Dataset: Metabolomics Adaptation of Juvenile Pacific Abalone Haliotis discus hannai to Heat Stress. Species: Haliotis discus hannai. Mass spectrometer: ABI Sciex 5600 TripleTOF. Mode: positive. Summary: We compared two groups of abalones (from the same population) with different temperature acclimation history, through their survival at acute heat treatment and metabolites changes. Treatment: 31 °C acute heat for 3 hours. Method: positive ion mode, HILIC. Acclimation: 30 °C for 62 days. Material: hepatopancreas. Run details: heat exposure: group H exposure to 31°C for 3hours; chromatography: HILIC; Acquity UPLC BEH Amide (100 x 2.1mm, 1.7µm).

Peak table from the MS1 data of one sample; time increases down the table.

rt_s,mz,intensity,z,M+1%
331,872.916,2.2e3,-,-
331,982.836,2.2e3,-,-
331,876.875,2.2e3,-,-
331,776.836,2.2e3,-,-
331,477.843,2.1e3,-,-
331,488.835,2.0e3,-,-
331,667.791,2.0e3,-,-
331,447.344,2.0e3,-,-
331,557.867,1.9e3,-,-
331,1066.817,1.9e3,-,-
331,984.818,1.9e3,-,-
331,1098.686,1.8e3,-,-
331,804.751,1.8e3,-,-
331,860.818,1.8e3,-,-
331,986.793,1.8e3,-,-
331,840.812,1.7e3,-,-
331,826.735,1.7e3,-,-
331,636.792,1.7e3,-,-
331,729.789,1.7e3,-,-
331,1048.789,1.7e3,-,-
331,508.843,8.9e3,-,-
331,552.807,7.1e3,-,-
331,822.788,5.1e3,-,-
331,614.806,4.4e3,-,-
331,630.865,4.3e3,-,-
331,182.116,4.2e3,-,-
331,780.798,3.8e3,-,-
331,928.756,3.7e3,-,-
331,674.831,3.7e3,-,-
331,760.790,3.6e3,-,-
331,698.790,3.6e3,-,-
331,239.087,3.5e3,-,-
331,658.772,3.5e3,-,-
331,665.816,3.3e3,-,-
331,539.844,2.9e3,-,-
331,802.780,2.8e3,-,-
331,796.850,2.4e3,-,-
331,749.799,2.4e3,-,-
331,720.772,2.4e3,-,-
331,791.789,2.3e3,-,-
